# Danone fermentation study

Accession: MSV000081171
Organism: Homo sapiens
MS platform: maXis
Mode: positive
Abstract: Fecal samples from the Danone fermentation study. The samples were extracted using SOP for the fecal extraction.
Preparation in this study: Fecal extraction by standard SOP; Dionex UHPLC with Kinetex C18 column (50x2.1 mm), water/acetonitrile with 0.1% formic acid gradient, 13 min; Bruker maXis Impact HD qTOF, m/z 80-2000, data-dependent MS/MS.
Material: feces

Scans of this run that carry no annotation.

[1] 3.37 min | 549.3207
#1 89.0592 : 152
#2 133.0855 : 125
#3 177.1099 : 212
#4 184.0780 : 48
#5 210.1119 : 72
#6 232.1263 : 47
#7 233.0774 : 108
#8 233.1106 : 47
#9 239.1476 : 47
#10 298.1714 : 69
#11 319.2661 : 45
#12 337.1034 : 1000
#13 338.1085 : 213
#14 479.2477 : 58

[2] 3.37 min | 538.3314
#1 88.0497 : 115
#2 89.0609 : 541
#3 124.0808 : 313
#4 133.0876 : 1000
#5 155.0974 : 441
#6 168.1045 : 170
#7 177.1138 : 486
#8 199.1239 : 417
#9 221.1306 : 167
#10 243.1514 : 149
#11 265.1671 : 204
#12 337.1073 : 410
#13 338.1089 : 185
#14 365.1364 : 164

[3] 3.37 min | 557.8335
#1 89.0619 : 365
#2 133.0861 : 903
#3 149.0597 : 290
#4 177.1124 : 517
#5 276.1579 : 262
#6 288.1390 : 427
#7 320.1881 : 303
#8 373.0970 : 393
#9 476.8705 : 297
#10 546.8562 : 503
#11 549.3188 : 1000
#12 549.8283 : 710
#13 555.1923 : 262
#14 555.3530 : 283

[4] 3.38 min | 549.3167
#1 89.0591 : 42
#2 133.0858 : 98
#3 221.1336 : 51
#4 233.0784 : 123
#5 234.0839 : 61
#6 337.1058 : 1000
#7 338.1078 : 250
#8 440.9204 : 47
#9 476.1849 : 45

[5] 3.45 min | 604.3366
#1 89.0605 : 130
#2 131.0762 : 89
#3 175.1042 : 89
#4 183.0748 : 99
#5 188.1153 : 111
#6 217.0876 : 133
#7 265.1439 : 86
#8 289.1099 : 101
#9 337.1135 : 273
#10 580.7742 : 103
#11 601.3346 : 96
#12 601.3777 : 89
#13 602.3481 : 96
#14 604.3405 : 1000

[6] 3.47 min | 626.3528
#1 144.0762 : 62
#2 343.1660 : 129
#3 344.1719 : 169
#4 366.1835 : 63
#5 468.2476 : 286
#6 469.2581 : 90
#7 593.3321 : 231
#8 594.3301 : 77
#9 615.3575 : 70
#10 616.3570 : 126
#11 623.8779 : 152
#12 624.2267 : 67
#13 624.3788 : 152
#14 626.3522 : 1000

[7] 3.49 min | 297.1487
#1 91.0552 : 140
#2 105.0349 : 116
#3 107.0486 : 138
#4 120.0592 : 214
#5 126.0900 : 201
#6 129.0700 : 214
#7 133.0680 : 205
#8 135.0434 : 170
#9 137.0606 : 210
#10 191.1051 : 111
#11 225.0897 : 164
#12 227.0946 : 131
#13 279.1378 : 127
#14 297.1505 : 1000

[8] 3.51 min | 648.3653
#1 333.1708 : 43
#2 335.1836 : 42
#3 337.1048 : 1000
#4 337.1403 : 271
#5 338.1061 : 173
#6 645.8919 : 78
#7 648.3613 : 182

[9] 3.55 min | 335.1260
#1 149.0611 : 1000
#2 150.0636 : 310
#3 177.0815 : 211
#4 197.0123 : 310
#5 212.0202 : 253
#6 293.1499 : 239
#7 296.2230 : 218
#8 303.0862 : 218
#9 306.9626 : 211
#10 307.0996 : 218
#11 319.1990 : 246
#12 326.1547 : 253
#13 333.1648 : 521
#14 335.1284 : 591

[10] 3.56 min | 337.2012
#1 109.0659 : 42
#2 139.1134 : 27
#3 177.0520 : 31
#4 189.0910 : 27
#5 221.1202 : 39
#6 291.1246 : 28
#7 309.1520 : 27
#8 317.2179 : 29
#9 324.1000 : 36
#10 326.1526 : 32
#11 335.1324 : 46
#12 335.1776 : 156
#13 335.2793 : 31
#14 337.1985 : 1000

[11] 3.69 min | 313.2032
#1 105.0334 : 180
#2 125.0590 : 44
#3 125.0956 : 45
#4 132.0532 : 53
#5 149.0591 : 1000
#6 150.0638 : 70
#7 155.1081 : 55
#8 209.1186 : 128
#9 211.0600 : 42
#10 211.1714 : 72
#11 253.1238 : 101
#12 295.1340 : 96
#13 295.1887 : 83

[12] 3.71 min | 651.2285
#1 335.1808 : 129
#2 337.1038 : 1000
#3 338.1093 : 193

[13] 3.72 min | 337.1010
#1 109.0911 : 5
#2 120.0785 : 5
#3 137.0926 : 6
#4 138.1262 : 6
#5 155.1049 : 8
#6 159.1500 : 7
#7 193.1501 : 5
#8 207.1278 : 6
#9 212.8571 : 6
#10 214.1003 : 6
#11 335.0859 : 9
#12 335.1216 : 7
#13 335.1819 : 120
#14 337.1051 : 1000

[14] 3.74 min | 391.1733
#1 92.9376 : 93
#2 97.0985 : 80
#3 133.1033 : 118
#4 157.0764 : 68
#5 189.1140 : 130
#6 204.1283 : 78
#7 213.1128 : 173
#8 217.1454 : 117
#9 231.1215 : 173
#10 245.1401 : 80
#11 373.1183 : 72
#12 373.2213 : 363
#13 389.1915 : 153
#14 391.1741 : 1000

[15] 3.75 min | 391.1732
#1 95.0501 : 372
#2 206.1479 : 410
#3 217.1462 : 577
#4 227.1213 : 462
#5 231.1235 : 769
#6 245.1367 : 616
#7 247.1401 : 474
#8 262.1165 : 1000
#9 339.0016 : 385
#10 342.1471 : 423
#11 355.2178 : 474
#12 373.2245 : 616
#13 389.1922 : 987
#14 389.2556 : 910

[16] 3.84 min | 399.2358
#1 99.9881 : 60
#2 113.0996 : 60
#3 129.0707 : 70
#4 149.0605 : 392
#5 156.1058 : 60
#6 200.0411 : 70
#7 215.1693 : 77
#8 273.0969 : 98
#9 313.1785 : 60
#10 337.1083 : 171
#11 342.0999 : 79
#12 363.2400 : 79
#13 397.2404 : 192
#14 399.2391 : 1000

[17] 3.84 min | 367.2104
#1 243.0976 : 66
#2 365.1356 : 1000
#3 365.1872 : 85
#4 365.2335 : 107
#5 367.2092 : 220

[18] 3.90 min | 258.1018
#1 105.0333 : 575
#2 106.0334 : 254
#3 117.0878 : 131
#4 125.0981 : 171
#5 151.0149 : 127
#6 160.9946 : 175
#7 163.0769 : 857
#8 164.0806 : 452
#9 165.0791 : 306
#10 197.0099 : 302
#11 215.0196 : 452
#12 238.0818 : 119
#13 246.0802 : 147
#14 258.0988 : 1000

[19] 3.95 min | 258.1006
#1 105.0339 : 251
#2 118.0924 : 48
#3 145.0705 : 60
#4 163.0752 : 268
#5 164.0803 : 157
#6 179.0039 : 117
#7 197.0135 : 404
#8 197.0820 : 320
#9 198.0146 : 54
#10 206.0900 : 177
#11 207.0524 : 53
#12 215.0229 : 648
#13 216.0196 : 124
#14 258.1016 : 1000

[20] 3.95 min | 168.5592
#1 86.0600 : 64
#2 92.0955 : 79
#3 105.0338 : 1000
#4 106.0158 : 76
#5 106.0355 : 55
#6 112.9927 : 76
#7 131.0004 : 79
#8 133.0187 : 167
#9 135.0562 : 67
#10 157.0515 : 409
#11 164.0378 : 61
#12 165.0433 : 67
#13 166.0374 : 85
#14 166.0609 : 176

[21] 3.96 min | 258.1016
#1 105.0337 : 150
#2 117.0917 : 42
#3 163.0760 : 195
#4 164.0751 : 124
#5 179.0007 : 158
#6 189.0439 : 67
#7 191.0582 : 64
#8 197.0113 : 359
#9 197.0851 : 131
#10 206.0884 : 212
#11 209.0668 : 67
#12 215.0225 : 451
#13 239.1258 : 58
#14 258.1011 : 1000

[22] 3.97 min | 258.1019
#1 105.0338 : 148
#2 117.0925 : 107
#3 163.0771 : 187
#4 164.0802 : 155
#5 179.0013 : 192
#6 191.0581 : 58
#7 197.0107 : 126
#8 197.0863 : 153
#9 206.0887 : 177
#10 215.0237 : 463
#11 217.0302 : 63
#12 218.0738 : 60
#13 239.1257 : 58
#14 258.1010 : 1000

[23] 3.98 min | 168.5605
#1 85.0254 : 59
#2 105.0335 : 1000
#3 109.0730 : 78
#4 111.1142 : 59
#5 112.9875 : 171
#6 125.0923 : 62
#7 132.9922 : 98
#8 133.0690 : 62
#9 149.0108 : 67
#10 157.0543 : 190
#11 157.1933 : 120
#12 163.0317 : 87
#13 166.0574 : 367

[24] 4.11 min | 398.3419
#1 147.0399 : 52
#2 148.0488 : 32
#3 149.0599 : 53
#4 175.0347 : 46
#5 191.0201 : 32
#6 215.0273 : 42
#7 245.1170 : 185
#8 246.1239 : 44
#9 254.1344 : 33
#10 315.7160 : 32
#11 327.0857 : 41
#12 363.1428 : 40
#13 363.2523 : 58
#14 398.3417 : 1000

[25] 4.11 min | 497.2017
#1 233.0844 : 104
#2 259.0938 : 1000
#3 261.1116 : 708
#4 262.1161 : 82
#5 318.1305 : 61
#6 326.1852 : 70
#7 328.0667 : 58
#8 338.2254 : 68
#9 459.2723 : 58
#10 473.9787 : 60
#11 477.3102 : 70
#12 494.2731 : 78
#13 495.2396 : 121
#14 497.1981 : 354

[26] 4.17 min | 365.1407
#1 188.0838 : 434
#2 200.0817 : 482
#3 207.1051 : 410
#4 210.9724 : 386
#5 216.0927 : 386
#6 239.8411 : 446
#7 262.1621 : 386
#8 288.8213 : 422
#9 314.1308 : 386
#10 320.1548 : 446
#11 334.1019 : 386
#12 345.7100 : 530
#13 363.1773 : 1000
#14 363.2164 : 759

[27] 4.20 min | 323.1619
#1 107.0503 : 162
#2 107.0867 : 56
#3 120.9961 : 39
#4 137.0669 : 48
#5 172.0710 : 47
#6 189.0883 : 67
#7 203.1318 : 42
#8 258.1472 : 42
#9 263.0426 : 43
#10 267.0902 : 81
#11 268.0888 : 41
#12 283.2022 : 65
#13 321.2021 : 119
#14 323.1609 : 1000

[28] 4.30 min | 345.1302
#1 84.0740 : 97
#2 105.0205 : 82
#3 105.0368 : 80
#4 113.0938 : 82
#5 149.0559 : 100
#6 163.0745 : 1000
#7 164.0791 : 187
#8 169.0089 : 67
#9 179.0670 : 170
#10 211.1360 : 77
#11 257.1938 : 95
#12 293.2112 : 85
#13 321.0382 : 85
#14 345.1344 : 908

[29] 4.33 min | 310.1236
#1 100.0210 : 137
#2 116.0159 : 571
#3 118.0319 : 429
#4 166.9562 : 1000
#5 168.9546 : 93
#6 184.9666 : 214
#7 223.0172 : 235
#8 254.0571 : 142
#9 275.1989 : 102
#10 279.0785 : 218
#11 291.1975 : 91
#12 293.2164 : 209
#13 308.1875 : 93
#14 310.1245 : 343

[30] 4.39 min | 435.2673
#1 142.9423 : 57
#2 147.0790 : 50
#3 149.0639 : 56
#4 295.2207 : 56
#5 297.1393 : 49
#6 337.1670 : 57
#7 349.2562 : 66
#8 385.8572 : 50
#9 428.2427 : 49
#10 433.0560 : 85
#11 433.1773 : 62
#12 433.2546 : 255
#13 433.3106 : 54
#14 435.2732 : 1000

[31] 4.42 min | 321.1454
#1 85.0674 : 369
#2 158.0601 : 298
#3 173.0576 : 321
#4 178.0576 : 298
#5 197.0120 : 714
#6 243.1081 : 393
#7 245.0860 : 298
#8 251.0835 : 333
#9 258.1853 : 452
#10 263.1146 : 369
#11 273.1641 : 333
#12 297.0974 : 333
#13 319.1617 : 1000
#14 319.2220 : 500

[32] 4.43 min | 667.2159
#1 337.1036 : 623
#2 338.0983 : 79
#3 353.0340 : 43
#4 353.0994 : 1000
#5 354.1015 : 254

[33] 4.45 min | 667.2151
#1 337.1039 : 525
#2 338.1071 : 80
#3 353.0992 : 1000
#4 354.1021 : 226
#5 355.1073 : 41

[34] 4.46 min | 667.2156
#1 337.1038 : 630
#2 338.1092 : 86
#3 353.1000 : 1000
#4 354.1033 : 265
#5 355.0994 : 42

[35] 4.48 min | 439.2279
#1 147.0796 : 85
#2 180.0789 : 87
#3 227.1117 : 87
#4 267.0222 : 79
#5 315.6842 : 77
#6 327.1473 : 87
#7 358.1205 : 101
#8 372.2387 : 85
#9 393.3945 : 85
#10 399.0805 : 111
#11 436.2770 : 138
#12 437.2490 : 193
#13 437.2994 : 217
#14 439.2280 : 1000

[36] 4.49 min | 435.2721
#1 107.0840 : 50
#2 123.0432 : 55
#3 161.1007 : 50
#4 227.1272 : 93
#5 305.0635 : 53
#6 319.1885 : 66
#7 335.1831 : 68
#8 371.1910 : 61
#9 375.2163 : 65
#10 388.4697 : 51
#11 398.9114 : 56
#12 433.1804 : 81
#13 433.2605 : 164
#14 435.2722 : 1000

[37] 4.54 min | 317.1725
#1 105.0328 : 123
#2 149.0595 : 1000
#3 150.0634 : 124
#4 151.0696 : 49
#5 317.1730 : 376

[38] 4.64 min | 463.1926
#1 123.0799 : 43
#2 125.1000 : 65
#3 133.0882 : 61
#4 233.0760 : 46
#5 266.3324 : 50
#6 287.1912 : 43
#7 341.9244 : 46
#8 347.1110 : 133
#9 383.4160 : 52
#10 429.3141 : 50
#11 431.2820 : 46
#12 461.2218 : 45
#13 461.2785 : 54
#14 463.1927 : 1000

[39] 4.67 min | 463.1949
#1 153.0879 : 33
#2 233.0743 : 56
#3 255.1597 : 34
#4 256.1635 : 33
#5 264.1446 : 37
#6 267.1846 : 35
#7 303.1626 : 43
#8 347.0986 : 59
#9 443.2597 : 40
#10 444.2757 : 33
#11 445.3188 : 33
#12 460.2130 : 41
#13 461.2834 : 66
#14 463.1944 : 1000

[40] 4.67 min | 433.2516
#1 91.0339 : 131
#2 139.1134 : 120
#3 154.0157 : 113
#4 190.0997 : 110
#5 191.1034 : 103
#6 202.7786 : 117
#7 245.1165 : 124
#8 270.1532 : 107
#9 274.1635 : 134
#10 307.1582 : 107
#11 415.2428 : 165
#12 416.2438 : 148
#13 422.7897 : 107
#14 433.2543 : 1000

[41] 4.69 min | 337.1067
#1 102.0918 : 6
#2 107.0510 : 6
#3 149.1352 : 6
#4 201.1624 : 6
#5 220.0500 : 6
#6 239.0844 : 6
#7 245.0825 : 6
#8 260.9278 : 6
#9 269.1340 : 12
#10 270.1389 : 6
#11 287.0021 : 7
#12 307.9754 : 6
#13 335.2187 : 136
#14 337.1044 : 1000

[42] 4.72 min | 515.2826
#1 78.0432 : 54
#2 91.0546 : 46
#3 120.0872 : 47
#4 177.1670 : 49
#5 234.2413 : 49
#6 235.1547 : 58
#7 269.0960 : 54
#8 269.1353 : 1000
#9 270.1298 : 105
#10 270.1508 : 80
#11 271.1391 : 73
#12 273.1104 : 58
#13 395.2179 : 63
#14 462.3322 : 49

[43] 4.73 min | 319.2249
#1 84.9602 : 116
#2 95.0864 : 119
#3 125.0982 : 74
#4 127.8276 : 108
#5 150.0644 : 182
#6 189.9057 : 102
#7 217.0507 : 116
#8 233.0853 : 80
#9 277.1422 : 162
#10 299.1262 : 88
#11 301.1669 : 122
#12 317.1693 : 77
#13 317.2002 : 99
#14 319.2217 : 1000

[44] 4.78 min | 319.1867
#1 139.0415 : 75
#2 149.0625 : 85
#3 150.0629 : 120
#4 178.1216 : 61
#5 190.9761 : 125
#6 203.0683 : 69
#7 203.1179 : 101
#8 223.1343 : 69
#9 234.0187 : 59
#10 235.0789 : 61
#11 263.0979 : 88
#12 300.3049 : 88
#13 317.1752 : 80
#14 319.1893 : 1000

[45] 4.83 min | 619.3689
#1 125.0940 : 707
#2 221.1143 : 440
#3 271.1568 : 653
#4 273.1956 : 613
#5 279.1510 : 533
#6 307.0956 : 1000
#7 307.1946 : 480
#8 308.0979 : 533
#9 337.1114 : 947
#10 346.9930 : 480
#11 377.0708 : 440
#12 413.2468 : 547
#13 617.3277 : 586
#14 619.3598 : 467

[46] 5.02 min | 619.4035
#1 140.0710 : 203
#2 227.1406 : 181
#3 245.1368 : 175
#4 305.1303 : 156
#5 337.1073 : 311
#6 411.2428 : 209
#7 430.2485 : 168
#8 581.3300 : 216
#9 599.3347 : 254
#10 600.3449 : 302
#11 616.3198 : 190
#12 616.4745 : 152
#13 617.3355 : 165
#14 619.3994 : 1000

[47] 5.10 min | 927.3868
#1 166.0714 : 72
#2 219.1310 : 61
#3 365.2113 : 78
#4 485.2638 : 58
#5 747.3235 : 74
#6 785.4617 : 56
#7 807.3426 : 83
#8 867.3528 : 299
#9 868.3687 : 94
#10 868.4164 : 78
#11 869.3602 : 68
#12 922.9456 : 67
#13 923.0132 : 392
#14 927.3826 : 1000

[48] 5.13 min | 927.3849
#1 247.1572 : 69
#2 249.1581 : 62
#3 335.2305 : 85
#4 425.2469 : 61
#5 687.2786 : 84
#6 748.3235 : 72
#7 807.3434 : 125
#8 843.1226 : 62
#9 860.9246 : 58
#10 867.3412 : 238
#11 868.3630 : 85
#12 922.9990 : 342
#13 924.0108 : 154
#14 927.3865 : 1000

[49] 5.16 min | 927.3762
#1 179.0892 : 53
#2 336.2231 : 67
#3 425.2397 : 65
#4 619.2739 : 57
#5 735.0291 : 54
#6 747.3403 : 65
#7 748.3165 : 54
#8 791.0031 : 57
#9 807.3438 : 54
#10 867.3638 : 262
#11 868.3398 : 80
#12 923.0115 : 386
#13 924.0267 : 106
#14 927.3820 : 1000

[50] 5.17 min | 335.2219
#1 96.0830 : 17
#2 143.0730 : 21
#3 149.0611 : 31
#4 156.1121 : 14
#5 158.9963 : 16
#6 195.0969 : 14
#7 206.1524 : 18
#8 216.0894 : 21
#9 243.1409 : 14
#10 255.0880 : 14
#11 294.2386 : 16
#12 333.1548 : 41
#13 333.2179 : 66
#14 335.2188 : 1000

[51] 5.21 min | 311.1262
#1 83.0870 : 82
#2 119.0839 : 50
#3 121.0986 : 69
#4 142.9390 : 192
#5 149.0645 : 69
#6 170.1150 : 78
#7 207.1353 : 62
#8 209.1504 : 46
#9 211.1740 : 53
#10 266.0638 : 51
#11 289.0583 : 48
#12 293.2042 : 110
#13 309.1321 : 74
#14 311.1254 : 1000

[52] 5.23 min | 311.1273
#1 127.0767 : 30
#2 142.9384 : 182
#3 149.0611 : 77
#4 151.1117 : 32
#5 157.0764 : 33
#6 160.9516 : 30
#7 173.1160 : 59
#8 175.0935 : 34
#9 277.2075 : 49
#10 293.2080 : 112
#11 295.2287 : 54
#12 309.1399 : 35
#13 309.2043 : 53
#14 311.1265 : 1000

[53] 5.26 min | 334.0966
#1 105.0336 : 111
#2 149.0598 : 1000
#3 150.0632 : 141
#4 334.0968 : 161

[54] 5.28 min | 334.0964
#1 105.0340 : 96
#2 149.0599 : 1000
#3 150.0631 : 143
#4 334.0968 : 183

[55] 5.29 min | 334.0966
#1 105.0342 : 125
#2 149.0599 : 1000
#3 150.0633 : 145
#4 334.0970 : 325

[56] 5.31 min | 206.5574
#1 95.0489 : 86
#2 105.0341 : 1000
#3 137.0357 : 57
#4 150.9891 : 55
#5 160.9883 : 57
#6 165.1136 : 77
#7 168.9968 : 73
#8 178.9986 : 128
#9 180.9731 : 67
#10 181.0057 : 61
#11 196.0573 : 59
#12 197.0133 : 185
#13 198.0175 : 75
#14 204.0536 : 134

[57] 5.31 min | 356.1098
#1 105.0342 : 168
#2 109.1051 : 79
#3 147.1156 : 101
#4 149.0605 : 1000
#5 149.1285 : 51
#6 161.1341 : 47
#7 197.0128 : 107
#8 285.0630 : 49
#9 311.0882 : 49
#10 356.1136 : 266

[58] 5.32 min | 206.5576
#1 95.0487 : 44
#2 105.0355 : 1000
#3 106.0411 : 165
#4 150.9876 : 75
#5 152.9472 : 51
#6 158.9662 : 44
#7 160.9897 : 90
#8 179.0023 : 114
#9 185.1028 : 53
#10 193.0945 : 70
#11 195.0081 : 44
#12 195.0537 : 99
#13 197.0117 : 279
#14 204.0585 : 72

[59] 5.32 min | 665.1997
#1 337.1046 : 1000
#2 338.1080 : 156
#3 353.0800 : 175
#4 373.2297 : 56

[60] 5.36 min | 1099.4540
#1 199.1089 : 67
#2 218.0314 : 59
#3 337.1011 : 173
#4 355.2350 : 61
#5 478.2601 : 76
#6 679.3119 : 117
#7 739.3292 : 83
#8 859.3770 : 103
#9 979.4285 : 100
#10 980.4201 : 131
#11 1039.4318 : 282
#12 1040.4604 : 95
#13 1097.6332 : 69
#14 1099.4581 : 1000
